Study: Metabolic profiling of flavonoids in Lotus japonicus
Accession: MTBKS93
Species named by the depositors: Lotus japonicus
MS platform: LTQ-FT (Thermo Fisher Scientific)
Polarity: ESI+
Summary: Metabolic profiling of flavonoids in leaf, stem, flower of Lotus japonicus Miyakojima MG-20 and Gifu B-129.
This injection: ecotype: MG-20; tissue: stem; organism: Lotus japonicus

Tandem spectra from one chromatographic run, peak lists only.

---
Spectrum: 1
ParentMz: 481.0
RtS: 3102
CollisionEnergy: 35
mz_values: [440.0,441.0,457.5,439.0,456.3,438.0,458.6]
intensity_values: [100,18,15,13,4,2,2]

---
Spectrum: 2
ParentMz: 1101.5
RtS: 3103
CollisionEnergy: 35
mz_values: [665.3,1043.4,666.3,1083.5,647.3,607.3,892.3,485.4,1044.5,1084.6]
intensity_values: [100,34,30,17,15,14,14,12,12,11]

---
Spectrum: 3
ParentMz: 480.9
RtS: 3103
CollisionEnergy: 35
mz_values: [440.0,439.2,457.6,441.0,438.0,456.6,458.7]
intensity_values: [100,18,17,16,5,5,2]

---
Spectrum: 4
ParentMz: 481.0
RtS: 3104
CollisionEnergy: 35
mz_values: [440.0,441.1,438.9,456.9,457.7,458.6]
intensity_values: [100,16,13,10,7,2]

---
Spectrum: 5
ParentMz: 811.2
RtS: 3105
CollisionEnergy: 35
mz_values: [736.6,680.1,788.1,737.4,722.7,666.0,681.0,438.0,802.0,738.1]
intensity_values: [100,45,19,15,12,11,7,6,5,5]

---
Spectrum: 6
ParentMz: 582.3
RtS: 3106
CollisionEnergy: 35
mz_values: [553.5,554.5,573.5,574.5,462.3,307.4,560.5,267.2,561.5,495.6]
intensity_values: [100,77,42,17,9,8,7,6,5,5]

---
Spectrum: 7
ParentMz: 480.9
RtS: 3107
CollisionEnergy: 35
mz_values: [440.0,438.0,441.1,457.5,439.0,455.7,456.6]
intensity_values: [100,22,17,16,12,4,2]

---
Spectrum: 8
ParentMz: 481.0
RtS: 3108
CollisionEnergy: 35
mz_values: [440.0,438.0,439.2,457.6,441.0,456.7,455.5]
intensity_values: [100,26,22,16,15,5,4]

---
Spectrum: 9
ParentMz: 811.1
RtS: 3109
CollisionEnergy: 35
mz_values: [736.6,680.6,737.5,679.9,787.8,727.6,722.4,723.1,801.5,793.6]
intensity_values: [100,26,16,15,13,11,11,9,7,7]

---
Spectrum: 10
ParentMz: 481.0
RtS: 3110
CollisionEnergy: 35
mz_values: [440.0,440.9,457.6,439.0,456.7,438.0]
intensity_values: [100,21,16,15,6,3]

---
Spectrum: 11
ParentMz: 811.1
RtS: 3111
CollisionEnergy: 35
mz_values: [736.6,680.1,737.4,787.8,722.6,788.5,681.0,666.0,793.1,438.1]
intensity_values: [100,41,23,12,11,11,10,8,7,5]

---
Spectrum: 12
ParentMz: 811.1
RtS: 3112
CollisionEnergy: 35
mz_values: [736.6,679.9,680.6,737.6,788.6,666.0,723.1,793.1,438.0,787.8]
intensity_values: [100,34,27,23,16,10,9,9,8,6]
